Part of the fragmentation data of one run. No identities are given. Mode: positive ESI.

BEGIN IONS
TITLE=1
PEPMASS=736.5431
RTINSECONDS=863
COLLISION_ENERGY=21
193.2193 25
245.1998 28
404.6985 27
436.6900 28
495.2656 34
538.8466 29
551.3271 79
607.3867 140
608.5497 26
663.4532 100
736.5426 999
END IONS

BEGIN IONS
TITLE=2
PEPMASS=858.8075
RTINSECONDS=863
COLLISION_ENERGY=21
95.0857 72
98.0215 71
104.1003 79
108.0598 69
151.0542 77
244.9916 69
369.3518 999
370.3567 100
436.7975 73
586.3473 74
624.9628 82
728.8273 79
858.8033 204
END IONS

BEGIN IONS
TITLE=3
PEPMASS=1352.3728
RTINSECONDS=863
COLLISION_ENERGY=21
221.0844 314
223.0638 66
225.0426 96
239.0959 87
281.0511 153
295.1033 71
299.0621 212
300.0609 69
355.0703 516
356.0692 149
357.0678 83
359.0286 163
360.0316 59
429.0878 241
430.0895 124
991.9792 60
1109.9587 68
1352.3721 999
END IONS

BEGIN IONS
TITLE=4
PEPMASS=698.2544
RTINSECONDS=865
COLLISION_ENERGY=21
167.0352 164
221.0845 334
235.1643 162
239.0955 280
295.1028 237
344.4188 199
369.1219 352
583.0531 176
698.2581 999
END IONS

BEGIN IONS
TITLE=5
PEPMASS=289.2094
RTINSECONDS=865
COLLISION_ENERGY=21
62.9469 117
73.9047 125
88.1121 999
145.0264 120
157.1916 131
157.2001 146
END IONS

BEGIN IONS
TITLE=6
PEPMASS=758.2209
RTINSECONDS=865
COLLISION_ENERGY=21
90.0502 28
149.0449 68
212.0469 27
221.0847 98
223.0641 27
225.0431 87
239.0952 70
281.0517 159
299.0618 291
341.0175 35
355.0700 140
359.0289 172
396.7376 26
415.0370 151
429.0878 91
503.1079 107
700.8976 31
758.2213 999
END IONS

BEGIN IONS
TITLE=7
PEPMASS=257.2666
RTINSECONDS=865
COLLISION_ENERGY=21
113.9500 10
195.0129 24
196.0054 13
257.2669 999
END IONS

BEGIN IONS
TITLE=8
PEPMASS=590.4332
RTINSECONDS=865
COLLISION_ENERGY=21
73.0061 161
73.0150 154
90.1224 192
102.1276 999
120.8641 172
153.0979 158
223.8046 173
282.3542 178
590.4302 413
END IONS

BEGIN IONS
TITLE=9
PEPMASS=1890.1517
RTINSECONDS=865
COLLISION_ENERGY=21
152.7101 448
168.9936 394
214.7075 467
252.2819 424
312.9740 410
389.1041 409
465.3541 401
486.2683 532
528.5728 417
563.4227 448
579.5471 399
613.7828 395
699.0403 450
1260.4238 999
1317.5179 574
1489.9404 517
END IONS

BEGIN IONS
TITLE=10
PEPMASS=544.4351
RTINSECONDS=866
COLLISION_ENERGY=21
58.9196 639
65.0020 779
82.0353 795
121.9264 693
158.9642 999
167.9940 810
345.6984 775
357.8363 799
421.0576 772
END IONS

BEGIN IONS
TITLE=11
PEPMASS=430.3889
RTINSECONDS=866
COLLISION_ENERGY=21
60.0808 89
64.9775 130
104.9523 34
158.9641 999
212.0596 36
430.3884 71
END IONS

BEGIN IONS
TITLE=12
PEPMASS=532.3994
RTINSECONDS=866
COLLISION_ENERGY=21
63.0002 208
64.9773 308
99.9080 211
142.0095 211
142.1227 999
170.0336 212
300.6756 242
527.1021 214
END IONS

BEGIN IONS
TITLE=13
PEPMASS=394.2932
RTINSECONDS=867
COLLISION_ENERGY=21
50.9461 386
104.9919 411
105.1112 377
150.0271 731
195.1227 440
209.1176 999
394.2975 646
END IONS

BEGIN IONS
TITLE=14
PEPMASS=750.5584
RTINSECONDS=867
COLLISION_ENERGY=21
88.1120 999
607.3899 11
663.4523 16
750.5576 570
END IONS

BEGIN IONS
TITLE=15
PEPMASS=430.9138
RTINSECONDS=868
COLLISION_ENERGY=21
60.0809 78
64.9774 135
79.9381 36
91.1147 30
128.1211 26
158.9640 999
216.8283 35
224.0823 31
230.0065 26
278.1431 25
430.9148 153
END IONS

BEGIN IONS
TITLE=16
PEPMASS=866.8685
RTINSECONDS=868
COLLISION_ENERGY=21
102.1276 999
113.9145 70
194.0118 59
236.2088 64
352.9614 75
356.7263 67
356.9944 75
382.3820 67
474.4064 70
480.8392 65
566.7305 59
683.2407 72
745.8091 66
END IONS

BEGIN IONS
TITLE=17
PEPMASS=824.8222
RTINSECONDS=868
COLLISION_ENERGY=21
143.1543 955
287.7585 840
314.6898 978
334.1415 857
594.2990 972
630.7871 999
756.2371 880
END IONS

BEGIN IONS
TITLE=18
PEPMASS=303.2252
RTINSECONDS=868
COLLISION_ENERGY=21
66.8874 90
77.9984 80
102.1276 999
135.8809 85
166.8938 94
238.1339 82
261.2597 90
END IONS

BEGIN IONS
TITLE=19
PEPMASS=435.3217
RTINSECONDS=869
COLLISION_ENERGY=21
100.0160 210
216.0929 225
240.1739 210
292.2359 215
427.6762 224
435.3250 999
END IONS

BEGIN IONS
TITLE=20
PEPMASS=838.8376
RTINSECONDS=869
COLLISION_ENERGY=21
158.9641 999
162.0672 324
258.1125 376
351.9443 342
362.0717 469
430.9141 587
456.1582 368
688.1604 352
692.9521 321
721.8140 377
END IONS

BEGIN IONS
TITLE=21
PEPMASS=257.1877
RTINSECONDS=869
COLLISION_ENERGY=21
63.9247 9
64.9004 9
112.8386 9
141.9659 9
168.1595 9
175.1103 11
195.0130 26
196.0050 11
257.1876 999
END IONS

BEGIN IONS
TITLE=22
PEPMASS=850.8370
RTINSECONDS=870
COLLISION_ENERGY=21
161.0146 576
170.1544 999
433.9852 649
648.0719 670
850.8411 971
END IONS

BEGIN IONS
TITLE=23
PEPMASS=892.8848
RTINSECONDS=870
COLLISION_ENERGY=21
102.1277 999
103.1328 41
125.0425 45
685.0457 46
892.8940 97
END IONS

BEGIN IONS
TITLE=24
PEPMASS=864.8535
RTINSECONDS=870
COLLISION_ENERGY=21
164.8317 520
184.1698 999
200.2010 708
219.9111 709
222.8289 587
230.0263 649
303.7595 599
320.1560 562
485.9737 654
627.2806 608
739.8724 714
864.8611 737
END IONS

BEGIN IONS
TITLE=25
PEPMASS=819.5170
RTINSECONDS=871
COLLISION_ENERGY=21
130.8795 491
133.1293 514
156.1752 999
397.3129 545
429.2397 872
444.3638 623
END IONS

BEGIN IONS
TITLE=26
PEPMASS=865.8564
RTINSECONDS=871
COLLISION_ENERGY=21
103.0996 999
170.0552 749
215.0975 712
308.2847 874
545.3683 891
616.9260 999
END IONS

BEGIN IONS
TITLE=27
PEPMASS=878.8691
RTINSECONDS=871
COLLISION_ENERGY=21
94.8888 907
184.1701 999
310.3173 972
618.4191 993
802.3845 877
END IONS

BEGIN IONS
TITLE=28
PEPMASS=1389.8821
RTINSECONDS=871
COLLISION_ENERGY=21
202.0897 126
221.0843 222
225.0418 94
267.2523 71
281.0504 180
285.0094 118
295.1039 87
299.0609 152
300.0627 90
314.0653 91
354.9200 82
355.0704 470
356.0701 193
357.0672 96
359.0302 93
415.0350 94
429.0877 159
1389.8761 999
END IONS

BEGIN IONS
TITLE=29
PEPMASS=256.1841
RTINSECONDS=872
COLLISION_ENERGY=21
125.1072 7
157.0792 5
194.0093 41
256.1841 999
END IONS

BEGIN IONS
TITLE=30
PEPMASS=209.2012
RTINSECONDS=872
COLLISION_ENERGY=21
149.0233 42
203.0852 9
209.2010 999
END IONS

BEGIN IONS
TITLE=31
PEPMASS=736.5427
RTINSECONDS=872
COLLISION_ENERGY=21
85.9715 26
137.9492 28
430.0051 30
435.2995 30
435.3334 29
495.2642 37
551.3265 62
607.3899 121
663.4536 120
736.5425 999
END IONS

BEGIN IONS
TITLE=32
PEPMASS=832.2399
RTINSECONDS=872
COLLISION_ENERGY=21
149.0449 54
170.1909 65
181.0301 55
184.1104 63
221.0849 57
239.0946 65
260.0956 49
281.0511 92
299.0617 149
355.0701 450
415.0376 90
832.2386 999
END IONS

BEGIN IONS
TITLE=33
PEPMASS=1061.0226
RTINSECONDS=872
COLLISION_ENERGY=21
110.8835 123
138.8977 142
232.2004 115
233.2101 103
283.2218 106
761.2692 113
1061.0164 999
END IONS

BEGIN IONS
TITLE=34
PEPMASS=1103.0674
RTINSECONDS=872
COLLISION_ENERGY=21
311.7274 131
453.8505 132
701.2530 146
1103.0675 999
END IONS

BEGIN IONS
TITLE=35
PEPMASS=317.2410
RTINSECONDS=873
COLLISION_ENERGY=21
66.0292 89
90.0532 83
102.1277 999
182.7829 108
190.0580 89
253.7299 97
END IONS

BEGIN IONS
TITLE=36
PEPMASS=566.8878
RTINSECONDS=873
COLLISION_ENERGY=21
135.0890 454
147.8931 382
158.9643 999
185.8577 383
281.2957 661
282.2792 803
282.2986 736
283.2835 700
299.3053 489
300.3106 399
309.3273 582
310.3102 699
310.3304 516
311.3136 725
327.3376 636
328.3399 618
337.7621 369
430.9120 895
END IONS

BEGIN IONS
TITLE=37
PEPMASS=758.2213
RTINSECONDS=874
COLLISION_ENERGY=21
132.0741 29
149.0448 106
167.0555 47
221.0848 72
239.0949 68
281.0510 175
299.0618 319
341.0174 81
355.0690 136
359.0289 112
415.0362 206
429.0899 148
503.1079 110
640.6942 31
758.2217 999
END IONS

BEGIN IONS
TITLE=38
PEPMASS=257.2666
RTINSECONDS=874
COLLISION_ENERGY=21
124.0231 8
131.1504 9
195.0125 27
196.0051 8
203.0857 46
257.2669 999
END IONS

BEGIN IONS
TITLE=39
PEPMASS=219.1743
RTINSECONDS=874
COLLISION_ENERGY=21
165.0622 24
173.1798 22
177.0906 30
219.1743 999
END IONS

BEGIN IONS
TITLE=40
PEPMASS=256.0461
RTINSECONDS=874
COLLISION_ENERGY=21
88.0757 73
125.1071 83
194.0092 589
256.0460 999
END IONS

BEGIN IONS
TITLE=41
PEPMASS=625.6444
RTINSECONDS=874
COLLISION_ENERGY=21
88.1121 999
90.8818 135
384.2995 154
390.1582 156
457.1934 204
513.2583 203
569.3199 257
625.6359 470
END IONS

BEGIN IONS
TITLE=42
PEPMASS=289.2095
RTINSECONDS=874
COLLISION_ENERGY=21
84.0725 130
88.1120 999
99.0283 114
109.1040 114
155.1169 119
186.1810 128
END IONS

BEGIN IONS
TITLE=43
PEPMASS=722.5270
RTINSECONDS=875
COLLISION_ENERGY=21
102.1277 25
238.8654 24
286.2712 23
495.2654 92
551.3289 182
607.3905 269
609.5795 21
663.4517 284
722.5270 999
END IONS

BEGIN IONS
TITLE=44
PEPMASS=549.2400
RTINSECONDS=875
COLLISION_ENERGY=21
136.0759 427
164.8611 388
413.2653 999
472.2207 433
END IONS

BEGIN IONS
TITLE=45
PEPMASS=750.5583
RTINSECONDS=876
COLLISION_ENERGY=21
88.1120 999
551.3287 12
607.3920 11
750.5583 603
END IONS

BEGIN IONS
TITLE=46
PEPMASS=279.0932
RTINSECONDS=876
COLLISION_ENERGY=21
57.0699 50
71.0855 87
149.0232 999
167.0338 341
191.0701 13
279.0930 143
END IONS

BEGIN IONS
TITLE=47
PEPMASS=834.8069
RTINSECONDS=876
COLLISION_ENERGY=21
135.1174 429
151.8990 473
167.0555 457
172.1696 503
251.7543 391
326.7630 389
341.0177 383
355.0708 792
357.0671 761
369.3512 919
370.3541 999
END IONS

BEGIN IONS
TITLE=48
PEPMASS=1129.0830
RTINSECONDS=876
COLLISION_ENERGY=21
129.3320 824
130.1988 876
217.9149 815
224.1560 868
285.6691 924
643.6166 999
END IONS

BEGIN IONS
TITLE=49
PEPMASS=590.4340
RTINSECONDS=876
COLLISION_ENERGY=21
87.9112 142
102.1277 999
128.9270 148
328.1591 149
401.4646 194
533.1110 147
590.4310 189
END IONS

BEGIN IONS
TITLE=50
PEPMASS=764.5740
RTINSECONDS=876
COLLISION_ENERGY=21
102.1276 999
607.3909 13
663.4523 19
764.5741 364
END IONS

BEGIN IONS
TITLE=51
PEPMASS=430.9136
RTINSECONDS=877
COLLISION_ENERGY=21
60.0808 94
64.9774 102
92.0622 31
98.9844 37
158.9640 999
269.8096 28
274.0501 29
283.9928 26
425.8184 26
430.9147 155
END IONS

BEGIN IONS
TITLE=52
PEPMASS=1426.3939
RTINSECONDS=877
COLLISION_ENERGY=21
221.0838 283
223.0633 101
225.0429 199
239.0954 155
281.0502 159
295.1036 93
299.0614 225
300.0629 104
341.0161 106
355.0695 471
356.0711 210
357.0686 135
359.0287 181
429.0886 246
430.0901 115
487.3865 73
1064.0647 76
1426.3907 999
END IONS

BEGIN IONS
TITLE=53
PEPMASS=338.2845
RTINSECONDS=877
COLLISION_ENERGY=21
207.1856 68
256.2637 792
303.3058 55
321.3151 178
338.2860 999
END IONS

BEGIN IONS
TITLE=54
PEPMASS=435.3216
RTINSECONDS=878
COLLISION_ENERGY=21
67.9326 190
74.0417 216
95.1070 196
146.9720 163
181.7931 176
252.0281 193
271.8392 192
311.3062 178
435.3257 999
END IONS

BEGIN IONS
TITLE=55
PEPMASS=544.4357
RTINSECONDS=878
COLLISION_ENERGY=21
68.0409 526
83.0873 487
203.1866 491
227.0830 999
273.1373 572
315.3336 615
352.7330 608
397.7083 720
END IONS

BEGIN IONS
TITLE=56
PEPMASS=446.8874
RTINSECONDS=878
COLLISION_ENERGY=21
86.8745 350
101.0337 361
106.0762 417
151.0842 364
174.9385 999
226.8273 359
265.2195 382
377.7249 384
END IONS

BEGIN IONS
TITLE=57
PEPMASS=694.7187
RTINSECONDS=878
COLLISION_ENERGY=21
102.1278 999
173.0221 166
227.1089 176
262.1092 154
336.1039 188
513.7814 166
END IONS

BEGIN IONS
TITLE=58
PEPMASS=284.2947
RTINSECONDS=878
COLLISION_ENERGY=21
203.0851 18
284.2946 999
END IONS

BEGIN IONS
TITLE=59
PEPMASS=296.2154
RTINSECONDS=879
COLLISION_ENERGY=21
125.1072 211
207.1855 425
208.1897 5
239.1574 9
296.2154 999
END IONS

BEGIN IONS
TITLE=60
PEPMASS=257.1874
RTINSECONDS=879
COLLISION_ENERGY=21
123.1553 10
161.9695 11
175.1879 12
195.0128 36
215.1867 10
257.1874 999
END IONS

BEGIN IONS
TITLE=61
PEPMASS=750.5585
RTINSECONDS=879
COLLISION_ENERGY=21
88.1122 999
89.1155 554
113.1013 232
146.1027 261
226.7700 214
688.2540 301
END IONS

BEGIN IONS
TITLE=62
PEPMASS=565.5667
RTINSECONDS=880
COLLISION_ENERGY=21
136.0156 26
149.8306 24
281.2946 151
282.2795 249
299.3052 200
309.3261 181
310.3103 311
313.9914 28
327.3370 225
372.4375 24
488.0744 30
547.5539 39
565.5666 999
END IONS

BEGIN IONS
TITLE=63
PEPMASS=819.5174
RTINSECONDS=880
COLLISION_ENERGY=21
156.1749 999
157.0402 756
157.0488 613
203.1431 729
268.9428 692
280.0102 749
368.7549 895
380.2834 719
412.8402 796
485.3800 788
698.0951 655
END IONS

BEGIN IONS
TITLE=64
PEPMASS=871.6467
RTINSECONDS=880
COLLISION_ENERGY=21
99.8720 125
184.0757 118
209.2011 999
342.2480 118
871.6574 157
END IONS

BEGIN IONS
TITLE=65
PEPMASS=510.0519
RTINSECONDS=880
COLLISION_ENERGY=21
121.8640 758
162.1446 999
402.7444 760
427.1886 779
460.1917 794
END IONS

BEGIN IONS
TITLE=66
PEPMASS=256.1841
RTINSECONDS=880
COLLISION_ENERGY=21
125.1074 8
194.0093 47
256.1842 999
END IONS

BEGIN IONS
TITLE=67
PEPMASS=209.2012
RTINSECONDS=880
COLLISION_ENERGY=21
127.1229 6
149.0233 47
167.0339 7
209.2010 999
END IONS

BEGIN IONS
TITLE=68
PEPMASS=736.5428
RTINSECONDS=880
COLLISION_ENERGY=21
89.0062 23
236.1359 28
412.4333 33
481.3143 26
495.2640 53
551.3274 71
607.3890 102
663.4528 145
736.5418 999
END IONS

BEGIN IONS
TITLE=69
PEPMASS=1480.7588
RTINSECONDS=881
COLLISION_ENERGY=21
263.1412 786
405.8827 803
440.0617 937
549.8314 685
601.9017 882
810.7181 965
851.9022 999
END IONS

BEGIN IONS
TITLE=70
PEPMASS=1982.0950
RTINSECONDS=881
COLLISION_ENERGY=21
207.7357 830
254.1277 848
410.1403 999
412.8287 826
628.2283 938
1114.0210 834
END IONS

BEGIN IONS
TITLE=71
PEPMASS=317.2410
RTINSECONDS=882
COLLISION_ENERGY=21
70.9865 72
102.1277 999
110.8644 78
267.7314 77
END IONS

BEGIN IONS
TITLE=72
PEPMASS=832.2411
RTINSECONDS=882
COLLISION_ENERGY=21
149.0449 69
166.9856 54
221.0842 92
239.0956 103
281.0515 126
299.0619 135
337.0100 52
355.0699 542
359.0283 67
415.0369 121
505.8815 54
832.2382 999
END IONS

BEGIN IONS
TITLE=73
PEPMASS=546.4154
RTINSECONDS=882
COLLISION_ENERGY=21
65.0728 404
156.1382 999
236.0106 444
250.8255 488
323.6788 397
401.6620 479
426.3843 530
END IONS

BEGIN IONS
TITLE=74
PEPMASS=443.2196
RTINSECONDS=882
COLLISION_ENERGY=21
116.1043 617
297.2666 561
323.7091 792
337.3915 629
400.1597 829
443.2213 999
END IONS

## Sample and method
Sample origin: Homo sapiens; human cytomegalovirus
MS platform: Thermo Orbitrap Exploris 240
Study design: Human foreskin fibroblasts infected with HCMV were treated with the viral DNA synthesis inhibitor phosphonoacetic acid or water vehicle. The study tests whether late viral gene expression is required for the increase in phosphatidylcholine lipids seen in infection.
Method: positive mode, reversed phase C18
Strain: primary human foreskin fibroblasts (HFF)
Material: cultured primary fibroblast cells
Treatment: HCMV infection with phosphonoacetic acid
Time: 72 hours post infection
Dose: 100 ug/mL
Study: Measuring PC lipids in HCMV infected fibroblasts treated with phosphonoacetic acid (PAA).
